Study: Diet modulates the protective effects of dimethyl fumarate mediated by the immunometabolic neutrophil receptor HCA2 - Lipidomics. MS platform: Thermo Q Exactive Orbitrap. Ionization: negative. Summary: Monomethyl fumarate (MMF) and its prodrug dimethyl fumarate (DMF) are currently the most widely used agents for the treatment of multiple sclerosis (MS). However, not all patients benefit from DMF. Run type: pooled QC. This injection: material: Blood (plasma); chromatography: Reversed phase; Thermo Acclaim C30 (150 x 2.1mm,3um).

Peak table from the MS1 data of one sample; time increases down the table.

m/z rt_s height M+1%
932.825 1324 1.0e5 -
784.831 1324 7.6e4 -
1068.798 1324 6.8e4 -
920.806 1324 5.5e4 -
902.838 1324 5.3e4 -
970.828 1324 4.8e4 -
780.878 1324 4.8e4 -
768.901 1324 4.7e4 -
798.847 1324 4.7e4 -
891.858 1324 4.4e4 -
918.891 1324 4.3e4 -
959.849 1324 4.2e4 -
916.855 1324 4.2e4 -
946.839 1324 4.1e4 -
1056.781 1324 4.1e4 -
731.836 1324 4.0e4 -
1041.041 1324 3.8e4 -
976.768 1324 3.7e4 -
836.889 1324 3.6e4 -
1052.831 1324 3.2e4 -
892.811 1324 3.2e4 -
830.843 1324 3.1e4 -
374.907 1324 3.0e4 -
966.819 1324 3.0e4 -
963.026 1324 2.9e4 -
987.069 1324 2.8e4 -
908.781 1329 3.3e4 -
824.822 1332 2.9e4 -
816.555 1338 6.3e4 63
844.587 1338 6.2e4 45
677.402 1338 6.2e4 -
788.524 1338 5.9e4 42
666.369 1338 5.5e4 46
854.616 1338 4.9e4 -
826.585 1338 4.8e4 56
733.465 1338 4.0e4 -
694.402 1338 4.0e4 -
687.431 1338 3.9e4 -
706.429 1338 3.5e4 -
734.460 1338 3.4e4 -
650.365 1338 3.4e4 -
715.462 1338 3.3e4 -
904.879 1338 3.2e4 -
638.338 1338 3.1e4 -
722.433 1338 2.8e4 -
1268.059 1339 2.7e4 -
866.836 1342 4.0e4 -
761.496 1342 2.9e4 -
1324.123 1352 3.2e4 -
1296.091 1352 3.2e4 -
1267.055 1354 2.9e4 -
492.916 1359 3.5e4 -
676.398 1360 1.5e5 -
686.427 1360 1.0e5 -
704.429 1360 1.0e5 49
648.367 1360 9.2e4 45
732.461 1360 8.7e4 -
714.459 1360 8.1e4 44
742.490 1360 6.9e4 41
658.396 1360 6.8e4 -
760.492 1360 6.1e4 51
770.522 1360 5.6e4 -
678.396 1360 5.6e4 43
1305.114 1360 4.8e4 78
1351.154 1360 4.7e4 72
1249.052 1360 4.5e4 -
1154.931 1360 4.4e4 96
872.619 1360 4.4e4 69
1126.899 1360 4.0e4 89
798.552 1360 3.8e4 -
1323.117 1360 3.8e4 -
1417.238 1360 3.6e4 79
1361.176 1360 3.6e4 104
882.647 1360 3.6e4 -
1295.088 1360 3.5e4 -
1211.997 1360 3.4e4 -
1389.207 1360 3.0e4 99
1297.088 1360 3.0e4 -
1108.896 1360 3.0e4 81
1325.122 1360 3.0e4 -
1239.024 1360 2.9e4 124
1446.270 1360 2.8e4 -
1333.145 1362 3.7e4 86
1108.896 1375 3.0e4 -
850.904 1391 4.3e4 -
1014.826 1395 3.9e4 -
972.864 1395 3.0e4 -
647.861 1404 3.1e4 -
1073.814 1410 2.8e4 -
1059.799 1411 2.7e4 -
560.904 1413 4.0e4 -
1032.813 1413 3.7e4 -
1163.809 1414 3.1e4 -
1098.807 1417 3.4e4 -
1005.826 1417 2.8e4 -
1166.794 1419 3.5e4 -
783.835 1419 3.1e4 -
690.883 1421 5.2e4 -
935.845 1421 4.0e4 -
1000.812 1423 7.8e4 -
1122.769 1423 5.4e4 42
733.370 1423 2.9e4 -
758.869 1424 6.6e4 -
687.893 1424 4.8e4 -
840.873 1427 3.9e4 -
984.842 1427 3.6e4 -
1100.801 1427 2.9e4 -
835.857 1427 2.8e4 -
973.054 1428 5.1e4 -
1030.822 1428 4.1e4 -
1105.815 1430 3.2e4 -
1139.808 1430 2.9e4 -
753.855 1431 3.7e4 -
787.849 1431 3.1e4 -
998.820 1433 4.8e4 -
1059.798 1433 2.8e4 -
760.863 1434 3.5e4 -
862.849 1436 4.2e4 -
823.869 1436 4.1e4 -
767.869 1436 3.0e4 -
1299.776 1437 3.3e4 -
991.810 1437 2.8e4 -
962.833 1439 5.1e4 -
867.857 1439 4.5e4 -
923.824 1439 3.2e4 -
1150.799 1439 3.2e4 -
807.884 1440 5.4e4 -
828.851 1440 4.0e4 -
704.898 1440 2.9e4 -
1055.789 1440 2.7e4 -
1270.769 1442 3.0e4 -
794.863 1443 4.6e4 -
739.895 1444 6.1e4 -
919.812 1444 2.7e4 -
799.871 1446 5.2e4 -
658.893 1446 4.6e4 -
767.363 1446 2.7e4 -
793.868 1447 9.1e4 -
971.833 1447 3.5e4 -
1107.807 1447 2.7e4 -
855.836 1448 3.1e4 -
930.834 1450 4.9e4 -
1002.811 1450 3.4e4 -
1037.827 1452 4.3e4 -
903.845 1452 3.1e4 -
726.878 1454 5.0e4 -
782.915 1454 4.7e4 -
1326.734 1454 3.2e4 -
1212.994 1454 3.0e4 -
808.365 1454 2.8e4 -
1098.806 1456 2.9e4 -
1001.815 1457 2.9e4 -
901.852 1459 4.5e4 -
1112.822 1459 2.8e4 -
1044.837 1462 3.5e4 -
1173.800 1463 3.0e4 -
877.840 1465 6.2e4 -
701.102 1469 7.4e4 -
1204.773 1469 4.9e4 -
851.093 1469 3.1e4 -
1243.776 1469 2.9e4 -
1100.800 1469 2.9e4 66
964.825 1470 3.9e4 -
1202.784 1470 3.1e4 -
765.876 1471 6.0e4 -
1039.820 1471 3.7e4 -
869.850 1471 2.8e4 -
725.880 1473 1.3e5 -
861.856 1473 7.6e4 -
929.844 1474 6.5e4 -
969.840 1474 6.2e4 -
1136.786 1474 5.3e4 -
896.839 1474 3.7e4 -
821.842 1474 2.8e4 -
875.871 1478 4.8e4 -
1277.082 1479 3.9e4 -
1389.206 1479 3.0e4 -
1011.846 1480 4.5e4 -
1250.053 1482 3.9e4 79
1333.144 1482 3.0e4 -
772.885 1485 3.9e4 -
1258.744 1486 3.7e4 -
1108.895 1486 3.2e4 -
1166.964 1487 2.7e4 -
1082.813 1489 3.5e4 -
833.864 1490 5.0e4 -
731.884 1490 4.7e4 -
1272.760 1490 4.3e4 -
1027.835 1491 3.7e4 -
1066.807 1491 3.7e4 -
1241.786 1493 3.4e4 -
1299.777 1493 2.9e4 -
1054.782 1494 7.8e4 -
826.857 1494 5.7e4 -
1065.817 1494 4.8e4 -
908.861 1494 3.6e4 -
1278.085 1494 3.4e4 68
1038.817 1494 3.4e4 -
1138.785 1494 3.1e4 -
1013.816 1496 4.8e4 -
